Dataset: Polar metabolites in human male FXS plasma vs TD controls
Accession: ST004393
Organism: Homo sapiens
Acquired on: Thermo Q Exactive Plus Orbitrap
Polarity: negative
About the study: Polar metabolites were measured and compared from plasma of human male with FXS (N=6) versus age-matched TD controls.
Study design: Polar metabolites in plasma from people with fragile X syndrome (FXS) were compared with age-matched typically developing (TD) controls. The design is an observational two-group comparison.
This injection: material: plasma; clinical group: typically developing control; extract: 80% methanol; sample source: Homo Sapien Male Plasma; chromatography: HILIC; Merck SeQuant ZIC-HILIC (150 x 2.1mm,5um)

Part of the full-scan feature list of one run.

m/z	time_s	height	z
94.979	8	9.1e6	-
134.046	21	4.9e6	-
172.957	21	3.1e6	-
91.029	24	1.6e6	-
131.035	24	1.2e6	-
94.979	25	9.0e6	-
154.946	28	1.3e6	-
94.979	35	9.0e6	-
106.040	38	9.6e6	-
134.046	38	4.9e6	-
91.029	38	1.2e6	-
131.035	38	1.1e6	1
148.051	38	1.0e6	1
91.029	47	1.2e6	-
94.979	48	8.9e6	-
82.028	48	1.1e6	-
106.040	53	9.7e6	-
131.035	53	9.3e5	-
134.046	54	4.9e6	-
94.979	56	9.0e6	-
172.957	56	3.3e6	-
131.035	70	1.3e6	-
94.979	74	9.0e6	-
172.957	74	3.6e6	-
91.029	76	1.4e6	-
134.046	77	4.8e6	-
131.035	77	1.1e6	-
94.979	79	8.7e6	-
134.046	82	4.6e6	-
91.029	86	1.4e6	-
134.046	96	4.7e6	-
172.957	98	4.1e6	-
154.946	98	1.8e6	-
94.979	99	9.0e6	-
131.035	105	1.4e6	-
278.226	108	3.3e6	2
555.443	108	8.8e5	-
473.283	109	9.5e6	1
325.184	109	9.4e6	1
339.200	109	4.3e6	1
265.148	109	3.7e6	1
382.955	109	3.0e6	1
287.231	109	2.9e6	2
557.458	109	2.7e6	1
559.474	109	1.1e6	-
286.223	109	2.3e6	2
288.238	109	2.1e6	2
106.040	111	1.6e7	-
107.035	111	8.6e6	-
83.024	111	6.1e6	-
145.051	111	3.7e6	-
109.039	111	3.6e6	-
91.029	111	2.3e6	-
82.028	111	2.0e6	-
131.035	111	1.6e6	-
92.024	111	1.3e6	-
148.051	111	1.3e6	-
82.040	111	1.2e6	-
123.055	111	1.1e6	-
124.050	111	1.0e6	-
236.178	111	9.8e5	2
81.044	111	9.6e5	-
297.244	111	1.0e7	2
311.169	111	1.0e7	1
296.236	111	7.8e6	2
297.153	111	3.7e6	1
295.228	111	2.9e6	2
575.469	111	2.6e6	1
573.453	111	2.3e6	1
577.484	111	2.1e6	1
383.987	111	1.7e6	1
224.178	111	1.2e6	-
549.453	111	1.1e6	1
592.467	111	1.0e6	-
274.223	111	1.0e6	-
283.264	112	3.6e7	1
595.495	112	1.0e7	1
593.479	112	8.2e6	1
246.191	112	2.0e6	2
495.406	112	1.9e6	1
259.199	112	1.8e6	2
258.191	112	1.6e6	2
260.207	112	1.4e6	2
327.233	112	1.1e6	1
493.390	112	2.4e6	1
449.364	112	1.7e6	-
246.905	112	9.7e5	-
539.432	113	5.5e6	1
222.162	113	4.7e6	2
591.463	113	2.5e6	-
303.233	113	1.5e6	-
245.183	113	1.4e6	2
567.463	113	1.3e6	1
844.571	113	1.2e6	-
212.178	113	1.1e6	2
244.908	113	1.1e6	-
473.364	113	9.9e5	1
298.246	113	8.9e5	2
255.233	114	6.8e7	1
281.249	114	6.3e7	1
